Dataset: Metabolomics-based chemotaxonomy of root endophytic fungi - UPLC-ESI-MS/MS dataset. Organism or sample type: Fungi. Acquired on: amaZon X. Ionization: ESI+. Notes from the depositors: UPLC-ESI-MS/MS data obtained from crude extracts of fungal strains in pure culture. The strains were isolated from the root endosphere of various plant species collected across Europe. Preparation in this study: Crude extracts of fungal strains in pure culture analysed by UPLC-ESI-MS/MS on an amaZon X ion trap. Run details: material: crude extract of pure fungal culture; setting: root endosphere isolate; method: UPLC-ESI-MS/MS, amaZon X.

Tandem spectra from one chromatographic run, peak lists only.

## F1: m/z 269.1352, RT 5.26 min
251.112, 100
207.047, 65
225.070, 59
209.057, 56
141.075, 46
233.101, 45
219.044, 34
165.081, 21
179.061, 13
181.052, 12
249.059, 11
175.091, 10
252.101, 8
205.108, 8
111.060, 8
163.092, 7
195.014, 6
160.020, 5
191.157, 5
139.067, 5
174.068, 5
208.078, 5

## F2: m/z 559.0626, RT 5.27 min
291.090, 100
292.041, 16
454.062, 15
454.667, 7
454.436, 5
447.378, 4
348.977, 4
540.006, 3
514.088, 2
504.127, 2
289.091, 2
448.091, 2
332.960, 2
509.117, 2
460.960, 2
356.907, 2
496.900, 2
543.522, 2
328.897, 1
335.133, 1
445.678, 1
290.152, 1

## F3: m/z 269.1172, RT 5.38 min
251.091, 100
209.131, 79
185.039, 61
207.074, 58
141.068, 31
225.067, 30
233.099, 30
219.075, 19
205.058, 14
165.092, 13
183.079, 13
139.075, 11
167.056, 10
223.073, 10
181.114, 10
175.102, 10
249.061, 9
179.114, 8
195.036, 7
111.110, 7
193.059, 6
247.031, 5

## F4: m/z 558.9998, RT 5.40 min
291.069, 100
292.076, 17
289.070, 14
539.899, 5
290.052, 5
514.101, 5
542.066, 5
541.054, 4
526.242, 3
333.106, 3
347.119, 2
349.055, 2
496.053, 2
538.970, 2
539.207, 2
335.081, 2
334.147, 2
498.027, 2
273.180, 2
293.078, 2
506.389, 2
315.026, 1

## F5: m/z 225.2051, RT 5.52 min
165.108, 100
179.033, 88
207.015, 78
113.044, 61
146.973, 38
193.077, 31
181.041, 29
175.011, 23
205.101, 20
181.998, 20
150.959, 19
152.109, 17
167.060, 17
148.978, 17
161.057, 16
122.116, 14
139.100, 10
183.052, 8
123.053, 7
133.022, 6
162.959, 5
168.990, 4

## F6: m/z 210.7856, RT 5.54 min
191.070, 100
193.040, 85
135.029, 69
132.996, 46
162.938, 39
192.021, 36
177.173, 26
164.961, 26
180.908, 24
105.116, 17
123.084, 17
176.885, 16
150.927, 16
166.897, 12
116.085, 12
158.987, 11
166.051, 9
131.082, 7
108.958, 6

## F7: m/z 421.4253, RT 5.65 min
259.109, 100
260.101, 18
185.020, 15
203.003, 8
403.113, 3
404.150, 3
286.022, 2
361.114, 2
205.058, 2
281.084, 1
341.135, 1
331.118, 1
258.739, 1
287.183, 1
401.081, 1
410.084, 1
389.204, 1
402.149, 1
286.900, 1
301.158, 1
309.084, 1
209.020, 1

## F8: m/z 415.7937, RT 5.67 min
219.131, 100
308.099, 45
354.108, 24
233.076, 11
309.124, 10
220.123, 9
398.907, 8
355.077, 8
396.091, 6
380.789, 5
398.253, 5
336.034, 4
399.165, 3
381.059, 3
397.135, 2
149.088, 2
159.172, 1
201.189, 1
380.345, 1
381.974, 1
205.020, 1
161.134, 1

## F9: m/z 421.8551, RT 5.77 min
261.136, 100
259.142, 26
202.997, 15
403.156, 13
363.189, 9
377.162, 9
404.162, 7
405.188, 6
333.177, 6
303.159, 5
379.055, 5
260.095, 5
389.160, 5
185.008, 5
257.838, 4
311.084, 4
362.023, 4
389.966, 4
262.139, 3
273.073, 3
402.078, 3
329.209, 3

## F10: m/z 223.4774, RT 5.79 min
181.042, 100
203.114, 37
177.084, 22
204.953, 18
175.007, 15
145.053, 10
147.101, 8
133.115, 7
179.206, 7
163.079, 6
162.053, 6
161.053, 4
191.040, 4
123.063, 3
204.178, 3
177.991, 3
135.083, 2
153.115, 2
109.082, 2
193.083, 1

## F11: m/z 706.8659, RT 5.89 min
560.358, 100
398.324, 34
561.315, 34
399.300, 10
562.360, 7
380.307, 5
400.271, 2
381.368, 1
367.236, 1

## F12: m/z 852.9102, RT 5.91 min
706.401, 100
707.410, 41
398.304, 26
708.415, 12
399.377, 6
560.307, 3
380.321, 2
706.866, 2
400.303, 2
749.386, 1
381.291, 1
838.523, 1
688.380, 1
